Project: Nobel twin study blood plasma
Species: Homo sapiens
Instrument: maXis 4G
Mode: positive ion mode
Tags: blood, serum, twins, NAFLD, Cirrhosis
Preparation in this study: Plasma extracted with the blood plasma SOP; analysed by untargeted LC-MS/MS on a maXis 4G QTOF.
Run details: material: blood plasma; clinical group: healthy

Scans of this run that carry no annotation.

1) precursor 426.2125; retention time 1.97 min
# large (over 33%)
426.2151
# medium (8 to 33%)
232.1710	411.1842
# small (up to 8%)
134.0788	146.0598	205.1185	250.1630	313.2064	319.8299	332.6719	339.2284	358.0378	367.2241	377.0310

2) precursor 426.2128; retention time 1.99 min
# large (over 33%)
426.2171
# medium (8 to 33%)
130.0477	135.1184	168.0001	232.1678	245.9227	247.1324	250.1804	280.9870	293.0369	329.8579	345.1517	383.0387	409.2137

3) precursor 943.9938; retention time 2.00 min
# large (over 33%)
943.9832
# medium (8 to 33%)
123.0777	175.0305	226.0741	257.9846	296.8112	336.3808	340.8354	460.9855	529.0114	602.8478	619.0962	647.4691	802.7711

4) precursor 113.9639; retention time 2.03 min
# large (over 33%)
113.9622
# medium (8 to 33%)
90.9487	95.0509	108.9569
# small (up to 8%)
87.0059

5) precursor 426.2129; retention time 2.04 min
# large (over 33%)
426.2157
# medium (8 to 33%)
250.1796
# small (up to 8%)
104.1080	150.0879	166.0272	167.9187	232.1739	240.9996	265.1343	269.1067	295.0274	313.0590	313.1091	355.1858

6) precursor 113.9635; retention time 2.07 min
# large (over 33%)
90.9485	113.9639
# medium (8 to 33%)
86.0595	88.0249

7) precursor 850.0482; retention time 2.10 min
# large (over 33%)
808.0001
# medium (8 to 33%)
245.9396	809.0102	850.0441
# small (up to 8%)
175.9891	227.9292	228.9129	299.9229	344.9411	580.6851	612.7760	635.3616	687.3882	699.2510

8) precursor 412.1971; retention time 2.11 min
# large (over 33%)
412.1992
# medium (8 to 33%)
192.9120	200.9424	210.8666	218.1539	243.1178	262.9912	290.0335	295.2045	346.8271	351.0212	360.1334	368.8691	375.2464

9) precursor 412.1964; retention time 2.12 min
# large (over 33%)
412.1961
# medium (8 to 33%)
236.1656
# small (up to 8%)
102.0563	152.9719	168.0203	177.9773	203.1018	229.1194	237.1709	249.0432	273.0062	331.2136	334.1180	342.0423

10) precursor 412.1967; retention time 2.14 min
# large (over 33%)
412.1984
# medium (8 to 33%)
236.1627
# small (up to 8%)
182.9753	192.9091	201.0285	201.0503	230.9661	244.9450	281.1042	290.1412	303.1845	372.8905	394.2001	407.1817

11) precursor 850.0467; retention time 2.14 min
# large (over 33%)
807.9937
# medium (8 to 33%)
228.9130	431.9542	675.9874	809.0010	850.0352
# small (up to 8%)
80.9502	194.9780	235.9734	341.9746	510.5118	534.8723	808.9425	810.0124

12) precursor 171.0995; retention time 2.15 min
# large (over 33%)
171.0972
# medium (8 to 33%)
84.9567	108.9621	115.9663	131.9268	137.0270	146.9441	146.9985	147.9771	149.9417	152.9362	167.9493

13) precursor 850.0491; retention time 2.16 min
# large (over 33%)
808.0015
# medium (8 to 33%)
165.9438	227.9266	228.9110	299.9301	319.9386	527.3983	675.9917	809.0032	809.9988
# small (up to 8%)
249.9026	467.9892	808.7691	843.3384

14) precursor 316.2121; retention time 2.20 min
# large (over 33%)
216.1227	316.2155
# medium (8 to 33%)
102.0926	176.0939	257.2453
# small (up to 8%)
136.9543	158.0883	195.0000	206.9760	224.9945	230.0219	236.8360	277.1484	299.0577

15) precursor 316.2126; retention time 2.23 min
# large (over 33%)
216.1246	316.2149
# medium (8 to 33%)
81.0713	109.0631	115.0372	128.1055	155.0777	159.0679	171.1012	191.1735	213.9256	217.1242	228.9012	254.1121

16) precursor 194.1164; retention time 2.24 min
# large (over 33%)
194.1196
# medium (8 to 33%)
133.0629	135.0461	138.0643	139.0715	148.9916	177.0177	183.0716
# small (up to 8%)
109.0222	117.8961	134.0706	138.0482	148.9649	179.0520

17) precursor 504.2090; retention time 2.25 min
# large (over 33%)
384.1684	504.2132
# medium (8 to 33%)
124.0865	152.0800	154.0647	161.0712	236.1007	336.9378	352.0037	385.1776	389.4799	462.0099	468.1891	496.1659

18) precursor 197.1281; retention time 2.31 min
# large (over 33%)
169.1316	197.1304
# medium (8 to 33%)
91.0523	93.0675	100.0764	125.9829	127.0851	136.9288	139.9706	154.9682	172.9544	175.9915	180.9467	189.0134

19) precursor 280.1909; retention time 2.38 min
# large (over 33%)
280.1927
# medium (8 to 33%)
98.9844	132.0887	156.0096	183.9801	192.8800	203.0351	204.0600	223.0839	233.0168	233.0685	234.0706	251.0759	262.1783

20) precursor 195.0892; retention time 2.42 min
# large (over 33%)
138.0678	195.0907
# medium (8 to 33%)
83.0095	89.0647	91.0560	98.9445	113.9779	117.0689	134.9432	135.0423	139.0689	147.0311	153.0161	177.0898

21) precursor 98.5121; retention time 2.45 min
# large (over 33%)
87.0037	96.0093
# medium (8 to 33%)
76.0136	77.9992	87.0570	94.0269
# small (up to 8%)
80.9683	82.9984	83.9947	85.0210	88.0025	96.0319

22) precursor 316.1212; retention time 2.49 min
# large (over 33%)
102.0900	316.1198
# medium (8 to 33%)
91.0569	122.0732	184.1812	197.0568	198.8983	214.9936	233.0612	237.0934	251.0831	253.0253	257.1869	301.0370

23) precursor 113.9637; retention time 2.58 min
# large (over 33%)
90.9450	99.0140	113.9628
# medium (8 to 33%)
108.9507

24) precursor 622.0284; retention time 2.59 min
# large (over 33%)
622.0306
# medium (8 to 33%)
271.0600
# small (up to 8%)
164.1219	205.9647	227.9277	230.9250	247.9330	289.9419	413.9697	447.0863	455.9944	477.9904	540.0033	558.0148

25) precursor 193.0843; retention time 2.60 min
# large (over 33%)
193.0878
# medium (8 to 33%)
109.9592	119.0192	125.9627	128.9891	131.9603	135.0377	150.0123	151.9381	167.0746	167.9473	169.0575	170.9241	176.0810

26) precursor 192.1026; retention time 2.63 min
# large (over 33%)
192.1042
# medium (8 to 33%)
99.0020	121.0837	130.0641	148.9883	149.0268	149.1373	151.9325	156.0515	163.0557	169.9572	170.9688	181.0409
# small (up to 8%)
161.0106

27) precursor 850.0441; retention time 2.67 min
# large (over 33%)
808.0009
# medium (8 to 33%)
227.9218	245.9346	451.9566	675.9906	809.0020
# small (up to 8%)
299.0136	301.0982	326.7852	329.7855	355.9454	471.9722	650.7018	758.5834

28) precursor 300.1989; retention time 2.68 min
# large (over 33%)
193.1404	250.1561	300.2002
# medium (8 to 33%)
81.0664	102.0924	115.0386	123.1195	143.0949	159.0648	184.1244	202.1080	216.1221	227.1371	245.1500

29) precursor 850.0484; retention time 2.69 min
# large (over 33%)
808.0005
# medium (8 to 33%)
809.0021
# small (up to 8%)
153.9900	178.9541	245.9333	267.0131	271.9774	337.9449	471.9659	596.7690	627.9486	643.0862	809.0667	809.9900

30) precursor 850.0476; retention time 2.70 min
# large (over 33%)
808.0027
# medium (8 to 33%)
245.9392	337.9390	411.9368	809.0093	850.0351
# small (up to 8%)
192.0052	212.9189	388.9922	412.9145	543.9597	603.6844	675.9740	847.1041
